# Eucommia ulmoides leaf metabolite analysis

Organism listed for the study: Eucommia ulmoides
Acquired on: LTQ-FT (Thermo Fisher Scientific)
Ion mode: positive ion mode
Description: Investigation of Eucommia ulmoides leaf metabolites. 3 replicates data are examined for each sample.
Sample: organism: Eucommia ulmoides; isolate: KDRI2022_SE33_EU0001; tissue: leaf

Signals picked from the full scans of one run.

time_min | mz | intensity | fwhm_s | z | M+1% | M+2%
15.18 | 308.001 | 2.8e4 | 10 | - | - | -
15.22 | 235.181 | 4.0e4 | 13 | - | - | -
15.22 | 399.126 | 2.3e4 | 15 | - | - | -
15.24 | 429.137 | 1.9e4 | 10 | - | - | -
15.24 | 424.182 | 1.8e4 | 10 | - | - | -
15.24 | 379.039 | 1.5e4 | 46 | - | - | -
15.31 | 399.126 | 4.9e4 | 13 | - | - | -
15.31 | 394.171 | 4.4e4 | 13 | - | - | -
15.31 | 554.208 | 3.0e4 | 20 | - | - | -
15.37 | 235.181 | 4.2e4 | 11 | - | - | -
15.37 | 275.110 | 2.9e4 | 20 | 1 | 16 | -
15.40 | 364.160 | 5.1e4 | 9 | - | - | -
15.40 | 270.155 | 1.7e4 | 17 | - | - | -
15.40 | 275.105 | 1.5e4 | 15 | - | - | -
15.43 | 810.417 | 8.0e4 | 56 | 2 | 97 | -
15.43 | 1123.680 | 5.3e4 | 61 | 1 | 69 | 30
15.43 | 275.110 | 4.7e4 | 17 | 1 | 10 | -
15.43 | 527.231 | 4.6e4 | 7 | 1 | 14 | -
15.43 | 509.284 | 2.9e4 | 13 | 1 | 22 | -
15.43 | 376.029 | 2.5e4 | 83 | - | - | -
15.43 | 333.116 | 2.3e4 | 22 | 1 | 20 | -
15.43 | 378.025 | 2.0e4 | 85 | - | - | -
15.43 | 810.874 | 1.7e4 | 58 | - | - | -
15.47 | 235.181 | 5.9e4 | 53 | - | - | -
15.47 | 380.032 | 3.7e4 | 24 | - | - | -
15.47 | 883.210 | 3.0e4 | 13 | 1 | 52 | 17
15.47 | 328.160 | 2.1e4 | 11 | - | - | -
15.47 | 810.902 | 1.8e4 | 72 | - | - | -
15.47 | 271.188 | 1.6e4 | 33 | - | - | -
15.49 | 308.001 | 4.2e4 | 20 | - | - | -
15.49 | 526.213 | 2.8e4 | 18 | 1 | 22 | -
15.49 | 531.169 | 2.8e4 | 20 | 1 | 31 | -
15.49 | 1118.724 | 1.4e4 | 21 | 1 | 62 | 29
15.52 | 309.998 | 3.4e4 | 25 | - | - | -
15.52 | 289.126 | 2.4e4 | 16 | 1 | 13 | -
15.52 | 311.995 | 1.3e4 | 23 | - | - | -
15.55 | 395.095 | 4.4e4 | 18 | 1 | 14 | -
15.55 | 390.140 | 2.9e4 | 20 | 1 | 17 | -
15.55 | 661.232 | 1.4e4 | 12 | - | - | -
15.58 | 308.001 | 4.2e4 | 19 | - | - | -
15.64 | 309.999 | 3.0e4 | 9 | - | - | -
15.64 | 771.233 | 2.0e4 | 11 | 1 | 26 | -
15.64 | 496.203 | 1.8e4 | 14 | - | - | -
15.64 | 347.131 | 1.6e4 | 11 | - | - | -
15.67 | 501.158 | 1.9e4 | 16 | 1 | 30 | -
15.67 | 399.122 | 1.7e4 | 17 | - | - | -
15.70 | 559.163 | 4.9e4 | 13 | 1 | 21 | -
15.70 | 554.208 | 4.4e4 | 11 | 1 | 29 | -
15.70 | 394.160 | 2.1e4 | 11 | 1 | 21 | -
15.76 | 775.264 | 4.0e4 | 13 | 1 | 39 | -
15.76 | 399.116 | 3.5e4 | 17 | 1 | 14 | -
15.79 | 235.181 | 5.8e4 | 23 | - | - | -
15.79 | 394.160 | 2.4e4 | 7 | 1 | 18 | -
15.79 | 377.042 | 2.1e4 | 37 | - | - | -
15.79 | 376.035 | 1.8e4 | 79 | - | - | -
15.79 | 394.167 | 1.5e4 | 14 | - | - | -
15.79 | 394.176 | 1.3e4 | 12 | - | - | -
15.85 | 867.215 | 2.2e4 | 12 | 1 | 51 | -
15.87 | 701.239 | 4.4e4 | 11 | 1 | 27 | -
15.87 | 355.103 | 2.4e4 | 11 | - | - | -
15.87 | 390.140 | 2.2e4 | 9 | - | - | -
15.87 | 531.169 | 1.4e4 | 11 | - | - | -
15.91 | 609.272 | 2.6e4 | 74 | 1 | 35 | -
15.91 | 379.039 | 1.6e4 | 13 | - | - | -
15.91 | 609.295 | 1.5e4 | 32 | - | - | -
15.94 | 911.395 | 4.9e4 | 39 | 1 | 61 | -
15.94 | 235.181 | 4.2e4 | 6 | - | - | -
15.94 | 308.001 | 3.9e4 | 18 | 1 | 14 | -
15.94 | 380.032 | 3.8e4 | 15 | - | - | -
15.94 | 325.093 | 3.8e4 | 23 | - | - | -
15.94 | 675.194 | 3.3e4 | 8 | - | - | -
15.94 | 1169.327 | 2.9e4 | 20 | - | - | -
15.94 | 649.246 | 2.9e4 | 9 | - | - | -
15.94 | 322.092 | 2.1e4 | 22 | - | - | -
15.94 | 811.255 | 1.9e4 | 8 | - | - | -
15.94 | 649.196 | 1.3e4 | 6 | - | - | -
15.94 | 680.229 | 1.3e4 | 17 | - | - | -
15.97 | 302.604 | 7.2e4 | 8 | - | - | -
15.97 | 624.706 | 3.7e4 | 12 | - | - | -
15.97 | 945.292 | 3.2e4 | 18 | - | - | -
15.97 | 627.232 | 3.1e4 | 12 | - | - | -
15.97 | 679.245 | 2.2e4 | 19 | - | - | -
15.97 | 1093.397 | 2.1e4 | 10 | - | - | -
15.97 | 643.150 | 2.1e4 | 37 | - | - | -
15.97 | 311.995 | 1.7e4 | 13 | - | - | -
15.97 | 303.102 | 1.3e4 | 14 | - | - | -
16.00 | 775.222 | 1.3e4 | 18 | - | - | -
16.04 | 201.740 | 6.9e4 | 12 | 3 | 22 | -
16.04 | 201.746 | 6.1e4 | 12 | 3 | 23 | -
16.07 | 539.575 | 2.7e4 | 10 | - | - | -
16.07 | 1121.737 | 2.4e4 | 16 | - | - | -
16.07 | 604.726 | 2.3e4 | 14 | - | - | -
16.07 | 359.761 | 2.2e4 | 14 | - | - | -
16.07 | 313.606 | 2.1e4 | 16 | - | - | -
16.07 | 539.627 | 2.0e4 | 14 | - | - | -
16.10 | 1095.412 | 6.8e4 | 14 | 2 | 99 | -
16.10 | 926.319 | 6.4e4 | 18 | 2 | 88 | -
16.10 | 1246.468 | 4.0e4 | 10 | 2 | 106 | -
16.10 | 679.225 | 3.1e4 | 19 | - | - | -
16.10 | 1234.800 | 2.7e4 | 12 | - | - | -
16.10 | 929.327 | 2.6e4 | 18 | - | - | -
16.10 | 810.373 | 2.5e4 | 90 | - | - | -
16.10 | 810.401 | 2.4e4 | 74 | - | - | -
16.10 | 1078.378 | 2.3e4 | 18 | - | - | -
16.10 | 1228.432 | 2.3e4 | 16 | 1 | 114 | -
16.10 | 608.215 | 1.9e4 | 27 | - | - | -
16.10 | 529.180 | 1.6e4 | 12 | - | - | -
16.10 | 303.140 | 1.5e4 | 33 | - | - | -
16.10 | 608.230 | 1.5e4 | 16 | - | - | -
16.14 | 1069.392 | 5.6e4 | 33 | 2 | 101 | -
16.14 | 918.837 | 4.2e4 | 18 | - | - | -
16.17 | 605.255 | 7.7e4 | 31 | - | - | -
16.17 | 775.261 | 5.4e4 | 10 | 2 | 71 | -
16.17 | 781.290 | 5.2e4 | 10 | - | - | -
16.17 | 624.205 | 3.8e4 | 20 | - | - | -
16.17 | 313.600 | 1.7e4 | 16 | - | - | -
16.20 | 201.738 | 3.8e4 | 27 | - | - | -
16.20 | 1077.877 | 3.6e4 | 16 | - | - | -
16.20 | 1122.070 | 3.1e4 | 14 | - | - | -
16.20 | 529.450 | 1.4e4 | 14 | - | - | -
16.20 | 313.608 | 1.4e4 | 18 | - | - | -
16.20 | 303.130 | 1.3e4 | 20 | - | - | -
16.23 | 1411.199 | 7.7e4 | 12 | 3 | 147 | -
16.23 | 907.372 | 6.2e4 | 23 | - | - | -
16.23 | 303.127 | 4.5e4 | 35 | - | - | -
16.23 | 605.268 | 4.5e4 | 14 | - | - | -
16.23 | 304.110 | 4.0e4 | 27 | - | - | -
16.23 | 1436.542 | 2.6e4 | 20 | - | - | -
16.23 | 657.273 | 2.5e4 | 25 | - | - | -
16.27 | 1209.751 | 7.9e4 | 12 | - | - | -
16.27 | 1008.358 | 6.9e4 | 12 | - | - | -
16.27 | 269.804 | 6.6e4 | 16 | - | - | -
16.27 | 1008.314 | 5.0e4 | 14 | - | - | -
16.27 | 1008.690 | 4.9e4 | 12 | - | - | -
16.27 | 1210.517 | 4.6e4 | 16 | - | - | -
16.27 | 1008.647 | 4.1e4 | 14 | - | - | -
16.27 | 201.736 | 2.6e4 | 14 | - | - | -
16.30 | 1209.355 | 7.6e4 | 14 | 2 | 73 | -
16.30 | 1285.237 | 7.5e4 | 16 | - | - | -
16.30 | 539.583 | 7.0e4 | 12 | - | - | -
16.30 | 1410.866 | 6.2e4 | 18 | 1 | 138 | -
16.30 | 201.741 | 5.6e4 | 23 | - | - | -
16.30 | 1210.086 | 5.6e4 | 12 | 3 | 188 | -
16.30 | 201.742 | 5.4e4 | 14 | - | - | -
16.30 | 1077.375 | 5.3e4 | 31 | - | - | -
16.30 | 1070.397 | 5.1e4 | 12 | - | - | -
16.30 | 604.978 | 5.1e4 | 12 | - | - | -
16.30 | 1209.686 | 5.0e4 | 14 | - | - | -
16.30 | 201.744 | 4.4e4 | 25 | - | - | -
16.30 | 604.729 | 4.4e4 | 16 | - | - | -
16.30 | 269.803 | 4.3e4 | 14 | - | - | -
16.30 | 453.907 | 4.2e4 | 14 | - | - | -
16.30 | 1210.205 | 4.0e4 | 19 | - | - | -
16.30 | 1360.764 | 3.6e4 | 18 | - | - | -
16.30 | 453.923 | 3.5e4 | 18 | - | - | -
16.30 | 604.954 | 3.3e4 | 14 | - | - | -
16.33 | 303.105 | 5.2e4 | 20 | - | - | -
16.33 | 908.376 | 2.6e4 | 21 | - | - | -
16.33 | 1108.674 | 2.1e4 | 16 | 3 | 209 | -
16.36 | 1209.415 | 7.3e4 | 16 | 2 | 134 | -
16.36 | 359.747 | 5.9e4 | 10 | - | - | -
16.36 | 1109.053 | 4.0e4 | 16 | 3 | 134 | -
16.36 | 269.816 | 3.9e4 | 20 | - | - | -
16.36 | 1007.976 | 3.9e4 | 12 | - | - | -
16.36 | 1209.512 | 3.7e4 | 20 | - | - | -
16.39 | 1059.830 | 2.2e4 | 19 | - | - | -
16.43 | 918.336 | 7.1e4 | 33 | - | - | -
16.43 | 926.317 | 6.6e4 | 6 | - | - | -
16.43 | 627.185 | 5.6e4 | 37 | - | - | -
16.43 | 624.205 | 4.8e4 | 8 | - | - | -
16.43 | 308.001 | 4.0e4 | 6 | - | - | -
16.43 | 912.398 | 3.8e4 | 10 | - | - | -
16.43 | 644.181 | 2.0e4 | 12 | - | - | -
16.46 | 627.203 | 5.4e4 | 35 | - | - | -
16.46 | 325.093 | 3.0e4 | 12 | - | - | -
16.46 | 995.374 | 2.5e4 | 6 | - | - | -
16.46 | 313.606 | 1.4e4 | 8 | - | - | -
16.49 | 781.247 | 6.9e4 | 8 | 1 | 22 | -
16.49 | 781.273 | 4.8e4 | 12 | - | - | -
16.49 | 651.262 | 2.5e4 | 10 | - | - | -
16.49 | 649.195 | 1.6e4 | 6 | - | - | -
16.53 | 627.262 | 7.0e4 | 12 | 1 | 20 | -
16.53 | 803.272 | 4.1e4 | 8 | - | - | -
16.53 | 380.032 | 3.8e4 | 17 | - | - | -
16.53 | 839.296 | 3.0e4 | 8 | - | - | -
16.53 | 496.203 | 2.2e4 | 10 | - | - | -
16.53 | 675.226 | 1.8e4 | 10 | - | - | -
16.63 | 737.263 | 1.6e4 | 13 | - | - | -
16.65 | 452.177 | 2.1e4 | 8 | - | - | -
16.68 | 457.132 | 2.5e4 | 12 | - | - | -
16.68 | 364.160 | 1.6e4 | 18 | - | - | -
16.73 | 342.176 | 2.0e4 | 14 | - | - | -
16.73 | 372.187 | 1.5e4 | 8 | - | - | -
16.76 | 235.181 | 4.6e4 | 11 | 1 | 24 | -
16.76 | 347.131 | 3.5e4 | 14 | - | - | -
16.76 | 810.400 | 1.9e4 | 82 | - | - | -
16.79 | 377.142 | 2.2e4 | 11 | - | - | -
16.79 | 537.182 | 1.9e4 | 13 | 1 | 28 | -
16.79 | 810.373 | 1.8e4 | 88 | 2 | 91 | -
16.82 | 867.165 | 5.0e4 | 10 | 1 | 53 | 14
